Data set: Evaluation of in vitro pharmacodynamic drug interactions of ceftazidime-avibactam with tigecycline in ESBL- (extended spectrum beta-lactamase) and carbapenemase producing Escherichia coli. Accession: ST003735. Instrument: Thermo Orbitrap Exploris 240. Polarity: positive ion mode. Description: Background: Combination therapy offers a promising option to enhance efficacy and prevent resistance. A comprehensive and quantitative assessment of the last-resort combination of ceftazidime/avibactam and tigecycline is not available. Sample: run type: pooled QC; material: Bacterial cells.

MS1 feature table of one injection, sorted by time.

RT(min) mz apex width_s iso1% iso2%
6.37 225.1234 7.7e5 15 - -
6.37 217.1427 7.2e5 8 - -
6.37 415.2659 6.7e5 6 - -
6.37 217.1460 6.5e5 9 - -
6.37 675.3909 6.0e5 10 - -
6.37 359.2288 6.0e5 7 - -
6.38 398.1684 5.8e6 7 17 11
6.38 382.1945 5.6e6 7 16 -
6.38 719.4173 4.4e6 6 32 7
6.38 741.3994 1.3e6 6 32 -
6.38 638.3385 1.1e6 6 31 -
6.38 444.2448 9.7e5 10 32 -
6.38 575.3475 9.2e5 19 18 -
6.38 645.4172 6.3e5 6 - -
6.38 757.3733 5.6e5 6 43 -
6.38 73.0840 5.5e5 8 - -
6.38 84.0806 5.3e5 13 - -
6.40 380.1926 2.2e6 8 21 -
6.40 233.1422 1.5e6 11 - -
6.40 212.0375 1.0e6 7 - -
6.40 360.1977 8.1e5 6 - -
6.41 592.3545 6.1e5 7 52 -
6.43 187.1440 5.4e6 12 10 -
6.43 281.1493 3.4e6 7 17 -
6.43 271.1053 1.1e6 8 - -
6.43 74.0586 7.9e5 10 - -
6.43 238.1072 6.4e5 6 - -
6.44 255.1313 3.7e6 8 9 -
6.44 74.0599 2.3e6 10 - -
6.44 126.0773 1.8e6 7 - -
6.44 234.1465 1.6e6 12 - -
6.44 366.2022 1.2e6 7 - -
6.44 397.2554 9.2e5 10 25 -
6.46 499.2759 1.0e6 9 26 -
6.46 97.0759 7.0e5 14 - -
6.46 169.1334 5.2e5 13 - -
6.47 392.1848 6.2e6 6 21 4
6.47 488.2531 7.1e5 18 31 -
6.47 414.1665 6.0e5 6 - -
6.49 354.1422 1.1e6 8 11 -
6.49 530.3179 6.0e5 21 - -
6.49 430.1403 5.5e5 6 - -
6.51 456.2449 1.5e6 8 21 -
6.51 346.1970 1.2e6 11 16 -
6.51 415.2548 8.2e5 9 - -
6.52 90.0548 1.5e6 27 - -
6.52 387.2600 9.5e5 6 13 -
6.52 478.2058 5.8e5 8 - -
6.54 521.2713 1.7e6 6 26 -
6.54 195.0875 1.6e6 24 12 -
6.54 118.0830 1.1e6 5 - -
6.54 462.2319 1.1e6 8 - -
6.54 313.1215 1.0e6 5 - -
6.54 419.2498 8.4e5 7 20 -
6.54 241.1545 8.2e5 36 - -
6.55 101.0596 4.7e6 3 - -
6.55 376.1861 2.5e6 7 18 -
6.55 148.0967 1.2e6 17 - -
6.55 416.1788 1.1e6 6 26 -
6.55 598.3186 7.6e5 9 - -
6.57 100.0755 5.2e6 3 - -
6.57 432.1528 8.7e5 6 29 -
6.58 331.1973 3.8e6 7 15 -
6.58 412.1824 1.7e6 6 18 -
6.58 199.1076 9.5e5 9 - -
6.58 353.1791 8.9e5 7 - -
6.58 369.1532 6.5e5 10 - -
6.58 214.1549 6.4e5 15 - -
6.58 175.1076 5.9e5 7 - -
6.60 245.1606 1.7e6 6 - -
6.60 448.2762 1.4e6 6 25 -
6.60 455.2494 1.2e6 8 - -
6.60 529.2614 9.1e5 5 30 -
6.61 529.2973 2.8e6 7 34 -
6.61 118.0827 2.3e6 7 - -
6.61 518.3178 1.1e6 8 23 -
6.61 288.1915 8.5e5 11 - -
6.63 318.2020 4.4e6 11 16 -
6.63 118.0890 2.5e6 8 - -
6.63 118.0683 1.1e6 6 - -
6.63 435.2810 8.4e5 6 - -
6.63 405.1561 7.7e5 6 - -
6.63 118.0910 6.0e5 8 - -
6.63 291.0846 5.3e5 6 - -
6.65 286.1759 6.5e6 7 - -
6.65 316.1864 6.0e6 31 17 -
6.65 326.1683 3.0e6 6 17 -
6.65 76.0940 2.5e6 7 - -
6.65 342.1422 2.4e6 6 14 -
6.65 421.2654 1.8e6 6 18 -
6.65 83.0490 1.2e6 6 - -
6.65 338.1684 1.1e6 24 20 -
6.65 324.1317 9.1e5 6 - -
6.65 173.1283 8.6e5 29 - -
6.65 403.2548 7.4e5 6 - -
6.65 82.0650 6.9e5 6 - -
6.65 607.3656 5.3e5 5 - -
6.65 551.2793 5.2e5 9 - -
6.65 516.3023 5.2e5 12 - -
6.66 130.0861 5.6e6 7 7 -
6.66 661.3755 9.6e5 5 39 -
6.66 313.1326 9.5e5 9 - -
6.66 308.1577 9.0e5 8 - -
6.66 245.1493 8.8e5 27 - -
6.66 476.2240 6.2e5 6 - -
6.66 643.3645 6.2e5 5 - -
6.66 445.2654 5.7e5 6 - -
6.66 84.0806 5.2e5 13 - -
6.68 123.1028 4.1e6 12 - -
6.68 401.1552 1.4e6 5 - -
6.68 359.1446 1.3e6 6 - -
6.68 156.0766 1.1e6 8 - -
6.68 380.1789 7.7e5 6 - -
6.68 245.1242 7.1e5 12 - -
6.68 396.1528 6.6e5 5 - -
6.69 76.0940 2.5e6 6 - -
6.69 429.2705 1.4e6 6 24 -
6.69 475.2216 8.8e5 6 - -
6.69 73.0777 7.4e5 14 - -
6.69 405.2242 7.2e5 6 - -
6.69 673.3754 6.2e5 5 - -
6.71 300.2027 3.9e6 9 16 -
6.71 553.3337 2.3e6 19 34 -
6.71 72.0822 1.3e6 6 - -
6.71 383.2399 1.3e6 7 - -
6.71 316.1973 5.5e5 6 - -
6.72 344.1450 4.5e6 6 18 -
6.72 178.0861 1.3e6 6 - -
6.72 116.0873 1.1e6 4 - -
6.72 72.0890 7.5e5 8 - -
6.72 382.1010 5.8e5 6 - -
6.74 116.0528 1.3e6 6 - -
6.74 181.0970 1.3e6 10 - -
6.74 312.1663 9.6e5 7 - -
6.74 366.1270 9.0e5 6 - -
6.74 600.3341 6.9e5 11 44 -
6.75 484.2872 2.8e6 8 23 -
6.75 459.2080 2.5e6 5 21 -
6.75 305.1130 1.3e6 6 17 -
6.75 350.1707 9.3e5 11 - -
6.75 683.3713 8.2e5 11 - -
6.75 483.1693 7.7e5 4 - -
6.77 198.1236 4.0e6 10 10 -
6.78 116.0531 4.1e6 6 - -
6.78 116.0870 2.8e6 10 - -
6.78 116.1027 8.4e5 8 - -
6.80 260.1603 3.6e6 6 13 -
6.80 282.1422 1.3e6 5 - -
6.80 171.1127 1.2e6 7 - -
6.80 373.2806 6.1e5 34 - -
6.81 292.1654 4.7e6 7 17 -
6.81 519.2532 3.3e6 6 23 -
6.81 535.2273 1.8e6 5 19 -
6.81 514.1715 1.0e6 5 - -
6.81 399.1084 9.9e5 12 - -
6.81 375.2235 9.2e5 4 - -
6.81 516.2183 6.8e5 4 - -
6.81 131.0814 5.7e5 13 - -
6.81 483.2423 5.3e5 4 - -
6.83 461.2601 5.5e6 6 23 -
6.83 274.1759 5.3e6 6 15 -
6.83 228.1453 4.3e6 7 10 -
6.83 330.2020 2.6e6 7 18 -
6.83 200.1141 2.3e6 7 - -
6.83 275.2075 2.2e6 44 18 -
6.83 376.1897 1.6e6 7 - -
6.83 296.1578 8.2e5 5 - -
6.83 70.0569 7.8e5 15 - -
6.83 651.3699 6.5e5 6 - -
6.83 508.2491 5.2e5 9 - -
6.85 199.1440 1.0e6 7 - -
6.85 171.1491 6.6e5 5 - -
6.85 144.1018 6.3e5 22 - -
6.86 121.0871 6.6e6 15 - -
6.86 286.2122 3.8e6 7 22 -
6.86 116.0883 2.9e6 4 - -
6.86 365.1792 2.4e6 9 - -
6.86 381.1529 1.4e6 7 - -
6.86 223.1076 1.0e6 7 - -
6.86 417.2341 1.0e6 7 - -
6.86 633.3811 9.9e5 5 - -
6.86 570.3240 8.1e5 11 - -
6.86 339.1658 7.5e5 7 - -
6.86 211.1050 6.6e5 9 - -
6.88 117.0674 5.5e6 15 - -
6.88 412.1895 1.1e6 6 - -
6.88 182.0810 8.5e5 6 - -
6.88 555.3129 8.2e5 13 - -
6.88 303.1309 5.7e5 6 - -
6.88 344.1943 5.2e5 7 - -
6.89 640.3543 6.4e6 5 29 -
6.89 118.0746 5.0e6 15 - -
6.89 702.4020 4.8e6 5 33 -
6.89 398.1683 4.7e6 6 18 -
6.89 572.3282 3.6e6 6 24 -
6.89 185.1647 2.3e6 6 - -
6.89 475.2757 2.0e6 6 - -
6.89 118.0770 1.7e6 14 - -
6.89 677.3497 1.2e6 4 - -
6.89 746.4278 9.8e5 6 - -
